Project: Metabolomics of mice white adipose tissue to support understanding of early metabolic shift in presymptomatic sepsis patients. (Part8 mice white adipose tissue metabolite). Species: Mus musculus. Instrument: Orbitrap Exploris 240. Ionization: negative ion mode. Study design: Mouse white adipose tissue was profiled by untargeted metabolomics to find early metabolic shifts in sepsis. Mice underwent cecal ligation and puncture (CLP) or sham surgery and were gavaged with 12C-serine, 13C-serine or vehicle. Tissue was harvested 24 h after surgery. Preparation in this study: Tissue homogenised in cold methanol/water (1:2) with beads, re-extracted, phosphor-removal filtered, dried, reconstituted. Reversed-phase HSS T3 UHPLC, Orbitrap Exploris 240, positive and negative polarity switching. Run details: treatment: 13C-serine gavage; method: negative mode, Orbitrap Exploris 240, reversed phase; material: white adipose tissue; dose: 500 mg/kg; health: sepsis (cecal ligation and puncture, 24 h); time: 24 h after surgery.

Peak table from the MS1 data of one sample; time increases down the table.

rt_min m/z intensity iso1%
6.77 612.340 8.4e4 -
6.77 514.289 8.3e4 -
6.77 527.320 8.1e4 -
6.77 656.366 7.8e4 -
6.77 403.029 7.0e4 -
6.77 433.257 6.0e4 -
6.78 427.256 3.2e5 -
6.78 372.214 2.6e5 18
6.78 595.269 1.6e5 -
6.78 360.193 1.2e5 -
6.78 673.285 1.1e5 -
6.78 605.298 9.3e4 -
6.78 559.292 8.1e4 -
6.78 203.092 7.4e4 -
6.78 387.941 5.2e4 -
6.80 344.219 2.9e5 -
6.80 321.095 2.3e5 -
6.80 528.317 1.8e5 -
6.80 677.425 1.7e5 41
6.80 159.066 1.3e5 -
6.80 168.989 8.7e4 -
6.80 115.076 8.4e4 -
6.80 470.335 5.4e4 -
6.81 486.294 2.0e5 -
6.81 428.165 1.8e5 -
6.81 458.244 1.2e5 -
6.81 458.213 1.1e5 -
6.81 519.208 6.9e4 -
6.81 506.212 6.6e4 -
6.81 780.888 6.6e4 -
6.82 392.219 2.9e5 22
6.82 316.167 2.5e5 16
6.82 444.246 2.3e5 19
6.82 364.201 2.1e5 -
6.82 391.220 1.7e5 -
6.82 689.862 1.4e5 86
6.82 390.171 1.2e5 -
6.82 253.919 7.2e4 -
6.82 366.198 6.5e4 -
6.83 499.289 2.7e5 -
6.83 504.189 2.2e5 -
6.83 458.263 8.9e4 -
6.83 431.232 7.8e4 -
6.83 494.227 7.8e4 -
6.83 529.249 6.7e4 -
6.83 387.205 5.4e4 -
6.83 451.234 5.2e4 -
6.84 350.185 2.0e5 -
6.84 606.388 1.7e5 35
6.84 377.204 1.6e5 -
6.84 545.224 1.1e5 32
6.84 444.196 1.1e5 -
6.84 415.256 9.4e4 -
6.84 405.251 8.9e4 -
6.84 467.209 6.8e4 38
6.84 286.038 6.6e4 -
6.84 271.064 6.3e4 -
6.84 843.436 6.3e4 -
6.84 352.182 6.0e4 -
6.84 331.036 5.7e4 -
6.84 112.988 5.2e4 -
6.84 414.133 5.0e4 -
6.85 385.246 3.1e5 19
6.85 663.409 2.6e5 -
6.85 391.149 2.5e5 -
6.85 377.081 2.3e5 -
6.85 448.241 1.7e5 -
6.85 345.143 1.5e5 -
6.85 230.140 1.5e5 -
6.85 578.357 1.4e5 -
6.85 654.237 1.3e5 -
6.85 570.326 1.2e5 -
6.85 247.119 1.0e5 -
6.85 367.052 9.7e4 -
6.85 606.302 9.6e4 -
6.85 417.217 9.2e4 -
6.85 379.081 8.9e4 -
6.85 387.225 8.9e4 -
6.85 413.131 8.2e4 -
6.85 313.132 7.8e4 -
6.85 670.803 7.6e4 -
6.85 563.193 7.6e4 -
6.85 684.319 7.1e4 -
6.85 418.084 7.0e4 -
6.85 562.336 6.9e4 -
6.85 445.068 6.8e4 -
6.85 402.021 6.7e4 -
6.85 420.083 6.6e4 -
6.85 709.395 5.9e4 -
6.85 280.952 5.4e4 -
6.86 499.239 3.7e5 23
6.86 498.341 3.2e5 -
6.86 421.223 2.5e5 -
6.86 431.251 1.7e5 -
6.86 515.234 1.3e5 23
6.86 816.389 1.3e5 86
6.86 610.322 1.0e5 -
6.86 437.217 9.1e4 -
6.86 618.388 8.7e4 -
6.86 236.979 8.5e4 -
6.86 454.217 7.7e4 -
6.86 848.433 7.4e4 -
6.86 440.219 5.8e4 -
6.86 464.232 5.4e4 -
6.86 491.248 5.2e4 -
6.87 340.224 3.5e5 24
6.87 357.948 2.7e5 -
6.87 311.943 2.6e5 -
6.87 329.953 1.8e5 -
6.87 301.914 1.4e5 -
6.87 347.919 1.2e5 -
6.87 328.995 1.2e5 -
6.87 542.245 8.5e4 -
6.87 458.212 8.4e4 -
6.87 533.272 7.1e4 -
6.87 394.198 6.1e4 -
6.87 303.912 5.8e4 -
6.87 347.135 5.8e4 -
6.87 384.170 5.3e4 -
6.88 502.307 8.8e4 -
6.88 429.236 7.1e4 -
6.88 172.098 6.1e4 -
6.89 371.230 3.6e5 -
6.89 443.252 1.8e5 25
6.89 485.223 1.6e5 23
6.89 476.202 9.0e4 -
6.89 407.206 7.7e4 -
6.89 179.035 7.1e4 -
6.89 521.299 7.1e4 -
6.89 417.236 5.6e4 -
6.89 420.213 5.3e4 -
6.91 100.934 3.3e5 -
6.91 243.135 2.1e5 -
6.91 357.128 1.9e5 -
6.91 444.197 1.6e5 -
6.91 405.215 1.5e5 23
6.91 198.114 1.2e5 -
6.91 279.112 7.1e4 -
6.91 411.261 6.0e4 -
6.91 434.226 5.4e4 -
6.92 346.181 2.6e5 -
6.92 617.332 2.1e5 29
6.92 401.241 1.8e5 19
6.92 131.071 1.4e5 -
6.92 387.168 1.3e5 -
6.92 315.212 9.7e4 -
6.92 301.006 8.3e4 -
6.92 745.339 7.7e4 -
6.92 631.348 7.6e4 -
6.92 460.174 7.0e4 -
6.92 712.883 7.0e4 -
6.92 667.323 6.1e4 -
6.92 442.267 5.3e4 -
6.93 456.063 1.8e5 -
6.93 474.189 1.5e5 -
6.93 786.434 1.3e5 95
6.93 414.186 1.2e5 -
6.93 646.285 1.1e5 -
6.93 740.893 9.5e4 -
6.93 146.961 9.3e4 -
6.93 428.252 9.2e4 -
6.93 626.354 7.6e4 -
6.93 746.347 6.7e4 55
6.93 555.283 5.3e4 -
6.94 344.219 3.0e5 17
6.94 358.198 1.9e5 21
6.94 549.219 1.3e5 35
6.94 462.186 1.3e5 -
6.94 461.089 9.2e4 -
6.94 430.160 8.3e4 -
6.94 396.173 6.5e4 -
6.94 740.344 5.1e4 -
6.95 558.218 1.6e5 -
6.95 274.166 1.4e5 -
6.95 547.238 1.3e5 -
6.95 507.221 8.9e4 -
6.95 747.353 7.7e4 43
6.95 469.223 7.2e4 -
6.95 406.199 6.0e4 -
6.95 477.115 5.3e4 -
6.95 480.202 5.3e4 -
6.95 503.254 5.1e4 -
6.95 444.226 5.1e4 -
6.96 433.246 3.7e5 24
6.96 384.175 1.4e5 -
6.96 406.235 1.2e5 21
6.96 333.178 8.7e4 -
6.96 518.299 8.6e4 -
6.96 270.182 7.2e4 -
6.96 306.159 6.8e4 -
6.97 378.203 3.1e5 20
6.97 362.208 3.1e5 -
6.97 372.214 2.1e5 21
6.97 389.162 1.5e5 -
6.97 527.270 1.4e5 24
6.97 202.108 1.2e5 -
6.97 459.283 1.1e5 24
6.97 763.397 1.1e5 85
6.97 413.277 1.1e5 21
6.97 449.255 9.1e4 23
